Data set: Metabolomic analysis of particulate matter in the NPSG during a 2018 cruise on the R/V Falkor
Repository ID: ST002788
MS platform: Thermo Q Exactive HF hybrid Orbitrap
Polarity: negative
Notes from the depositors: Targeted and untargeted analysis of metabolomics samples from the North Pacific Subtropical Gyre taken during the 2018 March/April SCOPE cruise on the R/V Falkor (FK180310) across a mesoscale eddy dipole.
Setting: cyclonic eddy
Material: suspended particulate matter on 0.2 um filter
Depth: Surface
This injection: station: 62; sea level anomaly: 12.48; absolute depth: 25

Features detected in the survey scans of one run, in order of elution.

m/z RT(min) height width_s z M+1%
87.019 16.31 9.7e4 13 - -
105.959 16.32 1.2e5 86 - -
117.055 16.32 7.4e4 9 - -
60.870 16.34 5.4e5 8 - -
129.018 16.34 9.0e4 5 - -
136.979 16.35 7.7e4 7 - -
114.935 16.37 2.6e5 113 - -
105.935 16.37 1.1e5 11 - -
185.082 16.37 1.1e5 9 - -
213.089 16.37 9.6e4 5 - -
133.040 16.39 2.2e5 7 - -
166.062 16.39 1.3e5 12 - -
60.974 16.40 1.7e5 7 - -
85.028 16.40 1.4e5 29 - -
61.017 16.42 4.9e5 15 - -
61.009 16.42 1.5e5 46 - -
191.975 16.43 3.1e5 211 - -
60.981 16.45 3.3e5 11 - -
206.952 16.46 3.4e5 200 - -
215.093 16.46 1.7e5 15 - -
208.950 16.49 1.1e5 7 - -
80.011 16.49 1.0e5 36 - -
129.018 16.49 9.9e4 21 - -
60.967 16.51 6.2e5 12 - -
116.024 16.54 1.6e5 15 - -
140.046 16.54 1.6e5 15 - -
94.004 16.54 1.2e5 7 - -
219.088 16.54 9.0e4 7 - -
191.056 16.54 8.7e4 5 - -
175.062 16.57 4.9e5 5 - -
161.046 16.57 2.2e5 8 - -
160.051 16.57 2.1e5 6 - -
60.974 16.57 2.0e5 26 - -
166.061 16.57 1.8e5 6 - -
138.030 16.57 1.5e5 5 - -
164.082 16.57 1.4e5 6 - -
135.055 16.57 1.3e5 19 - -
113.035 16.57 1.1e5 9 - -
94.029 16.57 8.2e4 12 - -
121.051 16.58 6.2e5 6 - -
66.009 16.58 5.2e5 10 - -
108.019 16.58 3.8e5 5 - -
186.078 16.58 3.3e5 5 - -
162.067 16.58 2.9e5 9 - -
198.078 16.58 2.1e5 6 - -
172.062 16.58 2.0e5 7 - -
96.911 16.58 1.9e5 6 - -
201.077 16.58 1.8e5 45 - -
110.043 16.58 1.4e5 23 - -
123.019 16.58 1.2e5 23 - -
119.060 16.58 1.2e5 11 - -
120.019 16.58 1.2e5 8 - -
108.056 16.58 1.1e5 13 - -
178.062 16.58 1.1e5 14 - -
104.024 16.58 1.0e5 11 - -
171.138 16.58 9.0e4 12 - -
165.077 16.58 8.5e4 18 - -
103.039 16.58 8.3e4 6 - -
60.870 16.60 5.2e5 8 - -
101.023 16.60 1.3e5 24 - -
61.036 16.61 2.2e5 12 - -
157.015 16.63 1.1e5 30 - -
110.024 16.63 8.3e4 10 - -
61.027 16.64 2.5e5 25 - -
61.004 16.64 1.8e5 32 - -
60.870 16.67 5.3e5 12 - -
256.947 16.67 7.7e4 8 - -
263.912 16.67 7.6e4 15 - -
134.960 16.70 1.6e5 25 - -
89.023 16.72 8.9e4 14 - -
289.130 16.72 8.3e4 18 - -
139.050 16.72 7.7e4 7 - -
89.013 16.73 1.5e5 29 - -
98.966 16.73 1.4e5 31 - -
208.949 16.73 9.8e4 33 - -
136.978 16.75 8.3e4 9 - -
133.059 16.76 1.2e5 35 - -
95.979 16.76 1.1e5 44 - -
61.009 16.78 1.5e5 30 - -
259.119 16.78 1.0e5 8 - -
173.104 16.79 1.6e5 19 - -
143.070 16.81 1.3e5 16 - -
92.959 16.81 8.0e4 6 - -
187.097 16.81 7.6e4 6 - -
215.093 16.82 1.2e5 13 - -
243.124 16.84 1.2e5 6 - -
94.913 16.84 1.1e5 36 - -
160.979 16.84 1.1e5 71 - -
210.078 16.89 8.3e4 21 - -
80.916 16.90 2.2e5 28 - -
140.046 16.90 1.2e5 13 - -
61.027 16.92 2.6e5 17 - -
346.872 16.92 9.9e4 10 - -
159.067 16.98 4.3e5 5 - -
161.046 16.98 2.8e5 6 - -
187.062 16.98 2.7e5 22 - -
119.024 16.98 2.3e5 19 - -
133.040 16.98 2.2e5 25 - -
191.057 16.98 1.8e5 10 - -
216.089 16.98 1.7e5 31 - -
